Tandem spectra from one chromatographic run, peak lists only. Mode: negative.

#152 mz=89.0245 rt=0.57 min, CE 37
51.2553	15
51.7834	16
64.1456	17
66.6166	15
70.7544	15
71.6168	14
89.0244	100

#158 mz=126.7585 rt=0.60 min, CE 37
126.9050	100
127.0480	1

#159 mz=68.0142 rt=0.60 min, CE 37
50.0033	81
68.0142	100

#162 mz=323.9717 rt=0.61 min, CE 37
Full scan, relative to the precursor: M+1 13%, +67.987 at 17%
126.9051	100
251.9503	9

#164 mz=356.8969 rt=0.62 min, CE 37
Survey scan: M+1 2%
126.9050	100

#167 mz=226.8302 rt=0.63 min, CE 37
72.3665	4
99.9258	84
226.8304	100

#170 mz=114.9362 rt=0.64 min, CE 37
71.9372	10
73.0408	9
114.9364	100

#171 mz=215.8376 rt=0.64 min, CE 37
59.8612	2
60.0238	2
60.4344	2
70.2998	2
71.2947	13
89.6947	2
102.3884	2
103.4647	2
119.3010	2
121.4769	2
126.9052	38
157.4713	2
190.4918	2
215.8381	100

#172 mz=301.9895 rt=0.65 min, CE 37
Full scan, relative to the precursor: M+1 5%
126.9052	100
244.8378	4

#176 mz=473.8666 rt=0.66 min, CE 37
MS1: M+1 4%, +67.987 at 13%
126.9050	94
251.9499	5
276.7990	100

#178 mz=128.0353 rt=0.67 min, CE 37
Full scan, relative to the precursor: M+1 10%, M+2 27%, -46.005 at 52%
51.2941	14
65.4722	12
67.3919	12
71.8464	22
112.4115	13
124.3960	12
128.0361	100

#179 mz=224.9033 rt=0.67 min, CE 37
126.9051	100

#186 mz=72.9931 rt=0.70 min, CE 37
62.4161	45
72.9931	100

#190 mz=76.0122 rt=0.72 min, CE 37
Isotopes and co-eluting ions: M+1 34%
60.3938	10
72.6555	21
76.0122	100

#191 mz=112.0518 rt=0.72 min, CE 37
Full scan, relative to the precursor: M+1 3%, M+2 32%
53.9700	6
83.0524	5
96.7113	6
112.0517	100

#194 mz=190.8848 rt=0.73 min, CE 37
70.2706	2
71.0848	15
86.5721	2
86.6508	2
90.4950	2
130.3831	2
174.8901	37
190.8850	100

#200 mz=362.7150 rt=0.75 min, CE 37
63.8601	8
92.2329	8
126.9051	89
178.5657	10
277.0334	9
310.5830	8
362.7149	100

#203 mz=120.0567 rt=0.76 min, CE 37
57.2268	5
64.6848	5
70.8045	19
70.8086	17
70.8436	5
83.5416	5
97.3893	7
110.4072	5
120.0568	100

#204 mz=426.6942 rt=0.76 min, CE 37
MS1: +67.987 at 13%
126.9050	54
276.7992	100

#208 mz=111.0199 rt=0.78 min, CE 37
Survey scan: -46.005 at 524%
65.7294	47
79.7483	49
96.0104	50
111.0198	100

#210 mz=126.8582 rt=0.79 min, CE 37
126.9051	100

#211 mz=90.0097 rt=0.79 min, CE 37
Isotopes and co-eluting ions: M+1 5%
51.6479	16
56.0351	17
56.2655	14
69.1945	15
90.0098	100

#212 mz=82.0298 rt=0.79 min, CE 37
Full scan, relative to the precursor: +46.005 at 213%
66.0098	25
82.0299	100

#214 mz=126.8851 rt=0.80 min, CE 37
126.9052	100
127.0481	1

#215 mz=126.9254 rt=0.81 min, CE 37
126.9050	100
127.0490	1

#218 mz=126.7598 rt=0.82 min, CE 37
126.9051	100

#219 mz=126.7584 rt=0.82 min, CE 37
126.9051	100
127.0470	1

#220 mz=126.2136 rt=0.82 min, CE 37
66.3626	68
71.0724	82
77.0283	77
82.2865	89
118.6731	75
126.2110	100

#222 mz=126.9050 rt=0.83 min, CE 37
126.9050	100

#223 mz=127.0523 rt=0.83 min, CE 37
126.9050	100
127.0483	1

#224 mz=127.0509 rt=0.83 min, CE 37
126.9052	100
127.0493	1

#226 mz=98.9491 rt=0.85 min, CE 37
82.9543	4
98.9490	100

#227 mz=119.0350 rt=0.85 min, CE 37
58.8928	13
65.0146	14
72.9930	23
92.0255	27
119.0359	100

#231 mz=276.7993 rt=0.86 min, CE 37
126.9051	100
276.7995	85

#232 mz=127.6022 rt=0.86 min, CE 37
58.5000	82
69.6629	96
87.6532	100
115.5097	98

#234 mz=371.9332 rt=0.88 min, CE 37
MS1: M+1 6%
126.9051	100

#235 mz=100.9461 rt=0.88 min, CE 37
57.0343	1
84.9513	5
100.9462	100

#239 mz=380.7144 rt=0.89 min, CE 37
126.9051	100
380.7150	12

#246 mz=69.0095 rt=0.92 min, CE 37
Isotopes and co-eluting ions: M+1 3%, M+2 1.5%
51.0066	5
57.9948	3
69.0094	100

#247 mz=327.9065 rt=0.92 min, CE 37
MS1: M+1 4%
126.9051	100

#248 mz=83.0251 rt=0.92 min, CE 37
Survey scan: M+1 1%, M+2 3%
66.5186	1
83.0251	100

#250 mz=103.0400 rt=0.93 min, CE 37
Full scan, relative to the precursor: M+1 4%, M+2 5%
59.0137	100
103.0402	15

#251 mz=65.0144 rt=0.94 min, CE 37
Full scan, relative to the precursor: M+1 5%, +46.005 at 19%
64.0066	7
65.0144	100

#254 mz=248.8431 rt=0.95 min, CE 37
98.9491	100
126.9050	9
248.8435	17

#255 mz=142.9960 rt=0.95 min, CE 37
59.0138	12
75.0089	100
79.0470	10
116.0256	20

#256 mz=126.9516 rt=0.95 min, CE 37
126.9051	100
127.0479	1

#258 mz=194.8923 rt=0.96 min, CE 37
126.9051	100

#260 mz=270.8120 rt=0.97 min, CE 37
126.9052	100

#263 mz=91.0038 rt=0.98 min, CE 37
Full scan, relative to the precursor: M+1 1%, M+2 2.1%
72.0964	100
72.0998	62
73.8749	54

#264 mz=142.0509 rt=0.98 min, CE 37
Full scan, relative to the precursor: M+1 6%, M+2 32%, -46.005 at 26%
50.9038	84
53.7233	100
56.1981	98
65.5906	97
85.0854	98
108.2021	85

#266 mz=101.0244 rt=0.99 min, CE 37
84.9511	100

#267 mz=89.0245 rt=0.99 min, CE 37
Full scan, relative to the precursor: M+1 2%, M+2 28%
53.3693	8
54.0900	10
55.0789	9
70.3714	9
72.0661	18
87.4540	9
89.0246	100

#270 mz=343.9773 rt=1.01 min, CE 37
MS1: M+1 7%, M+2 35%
52.2020	5
54.5468	5
72.5231	6
80.4676	4
85.7076	4
87.4168	5
88.0397	4
98.9491	100
106.5660	5
160.6950	5
234.3831	5
306.4954	5

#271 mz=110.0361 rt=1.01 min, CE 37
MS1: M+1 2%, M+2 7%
54.7961	23
56.2176	23
58.0295	100
72.4941	56
73.1540	33
110.0356	31

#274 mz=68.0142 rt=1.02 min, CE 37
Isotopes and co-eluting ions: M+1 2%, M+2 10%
50.0033	82
68.0142	100

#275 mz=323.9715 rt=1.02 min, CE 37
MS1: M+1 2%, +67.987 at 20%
126.9052	100

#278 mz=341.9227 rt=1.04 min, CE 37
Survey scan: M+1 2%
72.2263	4
126.9052	100

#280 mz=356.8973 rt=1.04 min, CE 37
126.9051	100

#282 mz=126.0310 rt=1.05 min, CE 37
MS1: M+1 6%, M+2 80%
72.5922	21
78.4111	15
91.3643	18
94.6267	15
126.0310	100

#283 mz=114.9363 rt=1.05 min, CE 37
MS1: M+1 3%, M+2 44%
61.3473	3
71.8285	9
73.0409	7
90.0373	3
111.2764	4
114.9364	100

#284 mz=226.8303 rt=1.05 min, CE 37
58.3263	2
99.9258	52
125.2037	2
226.8306	100

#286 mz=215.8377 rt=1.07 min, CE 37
126.9051	56
215.8379	100

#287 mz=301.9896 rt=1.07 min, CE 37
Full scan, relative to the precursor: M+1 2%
71.2203	28
97.3893	6
126.9053	100
164.0102	5
229.4996	5

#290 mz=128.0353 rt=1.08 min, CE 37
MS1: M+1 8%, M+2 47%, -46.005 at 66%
55.2724	7
58.2482	8
65.7375	9
70.6872	30
70.6914	46
74.4638	8
97.3903	11
101.4365	9
121.4176	8
128.0354	100

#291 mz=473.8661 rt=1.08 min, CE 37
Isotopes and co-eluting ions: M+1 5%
126.9052	86
276.7995	100

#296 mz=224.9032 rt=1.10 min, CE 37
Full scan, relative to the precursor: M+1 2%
126.9051	100

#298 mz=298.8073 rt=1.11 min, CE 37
74.4455	12
89.2334	12
126.9050	100
127.6715	12
185.6798	11
247.9393	12

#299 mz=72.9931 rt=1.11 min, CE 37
71.6254	100
72.9930	28

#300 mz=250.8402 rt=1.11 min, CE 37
100.9462	100
126.9051	20
250.8405	13

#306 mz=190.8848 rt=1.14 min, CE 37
72.5690	4
92.1745	3
106.1174	3
117.2854	3
121.4264	3
125.6224	3
174.8896	41
190.8850	100

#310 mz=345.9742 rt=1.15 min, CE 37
73.1997	18
100.9462	100
119.1992	23
162.9595	20

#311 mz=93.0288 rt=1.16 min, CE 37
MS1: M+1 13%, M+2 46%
57.0464	7
65.0145	53
66.0178	100
71.0255	44
93.0287	11

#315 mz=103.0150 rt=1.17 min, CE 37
59.0137	100

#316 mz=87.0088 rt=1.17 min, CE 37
56.4082	95
61.0444	100
73.1002	94

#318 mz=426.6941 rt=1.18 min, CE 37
58.8042	4
72.4833	5
126.9049	39
276.7997	100

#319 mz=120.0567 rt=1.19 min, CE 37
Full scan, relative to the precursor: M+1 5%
58.5347	7
72.7682	7
99.4474	6
103.0017	6
120.0567	100

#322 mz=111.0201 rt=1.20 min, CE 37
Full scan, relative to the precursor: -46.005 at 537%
64.0191	41
75.0234	43
82.7299	41
101.5987	40
111.0202	100

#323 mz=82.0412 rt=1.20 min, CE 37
52.2726	52
70.7314	45
70.9427	42
72.3507	100
82.0411	92

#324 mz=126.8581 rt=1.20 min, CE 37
126.9051	100
127.0488	1

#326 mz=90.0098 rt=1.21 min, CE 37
55.7877	15
69.9647	18
90.0099	100

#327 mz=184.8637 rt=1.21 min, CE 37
126.9051	100
184.8643	36

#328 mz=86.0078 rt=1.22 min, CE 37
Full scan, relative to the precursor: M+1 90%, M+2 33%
50.2789	44
64.3069	49
86.0077	100

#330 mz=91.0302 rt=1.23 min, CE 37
56.1596	8
72.2170	10
91.0302	100

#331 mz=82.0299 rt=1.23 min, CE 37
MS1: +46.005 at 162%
52.9714	24
73.0331	28
82.0299	100

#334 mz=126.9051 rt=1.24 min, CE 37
126.9051	100

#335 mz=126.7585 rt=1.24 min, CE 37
126.9051	100

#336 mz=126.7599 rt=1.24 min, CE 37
126.9051	100

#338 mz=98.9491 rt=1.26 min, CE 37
82.9542	4
98.9490	100

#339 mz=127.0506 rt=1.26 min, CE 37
126.9051	100

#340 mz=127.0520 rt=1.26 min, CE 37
126.9052	100

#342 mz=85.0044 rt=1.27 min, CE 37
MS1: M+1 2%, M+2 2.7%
57.9934	8
72.3513	1
85.0044	100

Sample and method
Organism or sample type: Mus musculus
Mass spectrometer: Thermo Q Exactive Plus Orbitrap
Preparation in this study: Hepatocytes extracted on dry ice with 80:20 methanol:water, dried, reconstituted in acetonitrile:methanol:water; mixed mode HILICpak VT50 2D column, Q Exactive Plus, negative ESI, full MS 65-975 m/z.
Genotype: GLS2 knockout
Time: 60 min after glutamine
Material: primary hepatocytes
Treatment: 5 mM glutamine resupply after glutamine-free medium
Sample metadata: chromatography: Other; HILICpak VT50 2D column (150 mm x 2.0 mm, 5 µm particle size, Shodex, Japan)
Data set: GLS2KO vs WT mouse hepatocytes
